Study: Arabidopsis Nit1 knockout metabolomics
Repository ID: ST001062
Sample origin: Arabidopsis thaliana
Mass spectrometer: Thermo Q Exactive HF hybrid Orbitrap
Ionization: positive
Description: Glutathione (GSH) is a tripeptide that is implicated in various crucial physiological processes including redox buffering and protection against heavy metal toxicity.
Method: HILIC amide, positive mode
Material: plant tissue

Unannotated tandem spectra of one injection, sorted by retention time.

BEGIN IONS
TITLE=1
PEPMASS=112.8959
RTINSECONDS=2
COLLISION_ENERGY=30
112.896 100
70.065 37
64.993 21
END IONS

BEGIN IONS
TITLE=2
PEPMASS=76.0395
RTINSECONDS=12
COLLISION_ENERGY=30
55.156 100
51.198 94
62.830 91
58.676 89
61.353 79
END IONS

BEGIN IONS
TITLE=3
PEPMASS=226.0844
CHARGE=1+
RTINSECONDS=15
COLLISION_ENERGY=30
180.175 100
END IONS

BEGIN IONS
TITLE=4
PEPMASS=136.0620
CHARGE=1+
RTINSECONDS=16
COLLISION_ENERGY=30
136.062 100
102.879 2
END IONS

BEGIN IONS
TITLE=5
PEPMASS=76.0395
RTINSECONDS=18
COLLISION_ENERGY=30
71.077 100
END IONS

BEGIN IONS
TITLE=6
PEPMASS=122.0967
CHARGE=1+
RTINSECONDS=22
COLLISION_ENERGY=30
122.097 100
122.060 1
END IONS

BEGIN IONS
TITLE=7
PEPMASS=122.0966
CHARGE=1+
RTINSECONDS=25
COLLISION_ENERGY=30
122.097 100
94.065 1
END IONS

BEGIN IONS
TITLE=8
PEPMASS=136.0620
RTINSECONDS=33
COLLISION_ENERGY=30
136.062 100
92.111 2
END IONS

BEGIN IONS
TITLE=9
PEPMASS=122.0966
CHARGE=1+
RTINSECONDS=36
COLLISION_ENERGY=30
122.097 100
105.070 1
END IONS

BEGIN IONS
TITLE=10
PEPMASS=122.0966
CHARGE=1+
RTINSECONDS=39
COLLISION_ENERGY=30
122.097 100
END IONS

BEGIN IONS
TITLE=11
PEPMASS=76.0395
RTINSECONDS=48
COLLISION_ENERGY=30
76.040 100
58.317 97
END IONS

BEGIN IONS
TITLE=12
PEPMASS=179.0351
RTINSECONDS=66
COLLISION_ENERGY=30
115.041 100
114.037 37
120.056 15
71.990 14
56.058 12
55.055 11
119.053 6
179.039 6
72.994 5
END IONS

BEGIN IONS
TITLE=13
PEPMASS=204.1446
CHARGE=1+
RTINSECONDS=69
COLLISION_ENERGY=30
204.144 100
144.104 13
51.034 1
116.109 1
51.037 1
END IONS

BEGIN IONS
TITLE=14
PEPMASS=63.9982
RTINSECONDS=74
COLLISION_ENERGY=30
51.436 100
END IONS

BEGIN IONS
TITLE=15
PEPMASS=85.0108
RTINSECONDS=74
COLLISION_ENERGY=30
85.011 100
73.901 1
END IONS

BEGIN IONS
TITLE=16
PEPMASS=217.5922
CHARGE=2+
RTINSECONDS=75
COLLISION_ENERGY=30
144.000 100
161.026 65
142.996 56
160.023 52
95.049 18
96.052 18
150.315 10
128.061 9
392.935 9
119.528 9
106.048 9
191.109 9
152.516 8
57.511 8
END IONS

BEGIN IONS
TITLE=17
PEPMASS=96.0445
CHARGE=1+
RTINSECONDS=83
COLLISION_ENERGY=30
96.045 100
68.050 4
END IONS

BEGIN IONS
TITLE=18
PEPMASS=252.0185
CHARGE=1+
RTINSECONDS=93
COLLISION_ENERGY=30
188.020 100
84.081 52
160.025 51
119.052 4
END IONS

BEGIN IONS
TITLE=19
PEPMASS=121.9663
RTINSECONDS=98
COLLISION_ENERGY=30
94.066 100
79.054 99
107.074 63
87.014 58
114.968 57
END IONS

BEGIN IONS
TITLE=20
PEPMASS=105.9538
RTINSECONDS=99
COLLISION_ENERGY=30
64.928 100
60.045 7
END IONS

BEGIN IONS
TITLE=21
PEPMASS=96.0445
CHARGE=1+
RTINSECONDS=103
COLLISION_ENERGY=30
96.045 100
78.034 3
END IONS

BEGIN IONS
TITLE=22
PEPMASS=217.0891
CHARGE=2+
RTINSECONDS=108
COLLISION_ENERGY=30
143.999 100
217.086 73
161.026 71
142.996 61
160.022 44
113.060 26
96.052 19
95.049 18
57.070 8
202.063 7
219.601 7
131.070 6
53.039 6
72.081 6
184.052 5
156.058 4
58.074 4
134.395 4
END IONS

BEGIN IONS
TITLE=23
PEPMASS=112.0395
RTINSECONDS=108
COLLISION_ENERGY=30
112.039 100
112.050 16
112.095 5
112.087 3
112.075 2
END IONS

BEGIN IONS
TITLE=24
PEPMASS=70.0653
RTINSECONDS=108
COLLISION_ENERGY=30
70.065 100
68.050 1
END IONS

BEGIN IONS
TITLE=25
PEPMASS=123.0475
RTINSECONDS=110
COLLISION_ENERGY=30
80.050 100
105.037 80
62.990 72
59.049 19
END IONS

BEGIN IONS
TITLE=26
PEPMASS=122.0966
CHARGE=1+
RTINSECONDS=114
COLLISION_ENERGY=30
122.097 100
79.054 1
END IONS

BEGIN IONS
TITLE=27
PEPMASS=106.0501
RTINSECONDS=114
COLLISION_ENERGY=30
64.928 100
60.045 59
END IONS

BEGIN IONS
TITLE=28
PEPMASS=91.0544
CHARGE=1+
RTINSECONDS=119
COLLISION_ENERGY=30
91.054 100
65.039 15
END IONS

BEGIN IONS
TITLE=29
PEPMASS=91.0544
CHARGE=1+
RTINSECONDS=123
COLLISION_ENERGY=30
91.054 100
65.039 15
END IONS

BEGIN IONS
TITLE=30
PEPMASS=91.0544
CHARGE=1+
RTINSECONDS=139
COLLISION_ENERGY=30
91.054 100
65.039 14
END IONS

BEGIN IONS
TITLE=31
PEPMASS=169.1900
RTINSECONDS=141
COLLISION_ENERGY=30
101.060 100
169.190 69
59.049 9
END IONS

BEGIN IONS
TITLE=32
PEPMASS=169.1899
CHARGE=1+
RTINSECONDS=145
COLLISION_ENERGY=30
101.060 100
169.190 70
59.049 9
END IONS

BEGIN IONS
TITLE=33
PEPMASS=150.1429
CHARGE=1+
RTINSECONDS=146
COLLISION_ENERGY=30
91.069 100
150.143 28
60.081 8
END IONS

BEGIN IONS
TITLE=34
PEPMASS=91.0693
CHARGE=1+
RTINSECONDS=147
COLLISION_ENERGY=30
91.069 100
65.039 5
END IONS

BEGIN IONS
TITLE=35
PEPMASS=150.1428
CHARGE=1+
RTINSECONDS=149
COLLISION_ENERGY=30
91.069 100
150.143 28
60.081 8
END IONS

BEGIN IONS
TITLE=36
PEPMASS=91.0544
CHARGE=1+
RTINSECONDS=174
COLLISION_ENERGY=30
91.054 100
65.039 14
END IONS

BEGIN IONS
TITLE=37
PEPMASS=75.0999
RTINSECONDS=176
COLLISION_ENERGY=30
75.100 100
END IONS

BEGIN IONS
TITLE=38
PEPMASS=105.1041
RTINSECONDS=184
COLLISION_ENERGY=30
61.084 100
60.081 71
59.069 7
58.065 6
END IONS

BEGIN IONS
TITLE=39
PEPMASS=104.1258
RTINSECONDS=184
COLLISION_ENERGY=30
60.081 100
58.065 9
END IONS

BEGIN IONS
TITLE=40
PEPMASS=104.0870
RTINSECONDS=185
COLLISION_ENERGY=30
60.081 100
58.065 10
END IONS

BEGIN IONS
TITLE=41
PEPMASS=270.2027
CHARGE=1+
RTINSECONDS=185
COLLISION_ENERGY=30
104.107 100
END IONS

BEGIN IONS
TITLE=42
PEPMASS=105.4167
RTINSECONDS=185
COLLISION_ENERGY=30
61.084 100
60.081 77
59.069 8
58.066 5
END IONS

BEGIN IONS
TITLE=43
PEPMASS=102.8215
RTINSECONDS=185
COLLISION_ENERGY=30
88.141 100
97.720 100
57.411 77
END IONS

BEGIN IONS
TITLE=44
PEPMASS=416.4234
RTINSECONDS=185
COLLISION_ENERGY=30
220.191 100
98.838 64
73.154 61
152.730 58
56.902 56
61.751 55
140.868 54
END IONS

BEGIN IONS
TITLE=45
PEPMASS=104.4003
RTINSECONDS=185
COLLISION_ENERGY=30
60.081 100
58.065 8
END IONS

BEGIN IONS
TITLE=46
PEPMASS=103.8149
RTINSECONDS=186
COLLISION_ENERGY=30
60.081 100
58.065 8
END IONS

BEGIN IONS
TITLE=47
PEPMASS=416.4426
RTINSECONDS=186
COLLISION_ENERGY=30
211.935 100
270.003 86
336.690 85
286.152 84
199.951 83
50.059 71
END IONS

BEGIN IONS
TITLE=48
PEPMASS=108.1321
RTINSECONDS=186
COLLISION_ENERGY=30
108.132 100
60.081 12
61.087 7
58.065 2
59.073 1
END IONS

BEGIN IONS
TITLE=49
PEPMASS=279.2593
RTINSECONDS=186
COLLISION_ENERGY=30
104.107 100
END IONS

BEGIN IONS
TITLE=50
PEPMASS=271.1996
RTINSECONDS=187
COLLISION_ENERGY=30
104.107 100
105.111 84
END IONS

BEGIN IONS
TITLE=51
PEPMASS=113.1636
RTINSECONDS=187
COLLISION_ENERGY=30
113.164 100
69.137 25
END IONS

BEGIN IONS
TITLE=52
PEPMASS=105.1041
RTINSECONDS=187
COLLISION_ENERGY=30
61.084 100
60.081 69
61.079 13
59.069 7
58.065 4
END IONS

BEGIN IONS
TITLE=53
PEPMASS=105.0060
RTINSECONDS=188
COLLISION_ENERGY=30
61.084 100
60.081 75
59.069 8
58.065 6
END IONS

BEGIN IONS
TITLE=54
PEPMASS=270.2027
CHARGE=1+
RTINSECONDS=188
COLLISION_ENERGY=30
104.107 100
END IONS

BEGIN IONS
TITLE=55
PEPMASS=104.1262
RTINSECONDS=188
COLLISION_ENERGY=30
60.081 100
58.065 7
END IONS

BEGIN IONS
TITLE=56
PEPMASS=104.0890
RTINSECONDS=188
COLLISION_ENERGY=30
60.081 100
58.065 9
END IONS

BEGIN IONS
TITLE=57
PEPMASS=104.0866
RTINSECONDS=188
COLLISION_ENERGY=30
60.081 100
58.065 7
END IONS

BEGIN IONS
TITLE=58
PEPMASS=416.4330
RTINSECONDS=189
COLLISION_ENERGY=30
119.086 100
217.589 44
217.569 33
284.993 29
79.465 28
120.089 27
54.301 25
172.439 24
END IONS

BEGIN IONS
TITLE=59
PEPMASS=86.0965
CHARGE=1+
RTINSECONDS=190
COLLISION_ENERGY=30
86.097 100
69.070 7
END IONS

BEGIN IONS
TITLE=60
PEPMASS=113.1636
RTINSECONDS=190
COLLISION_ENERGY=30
70.029 100
67.054 95
95.049 81
66.091 64
END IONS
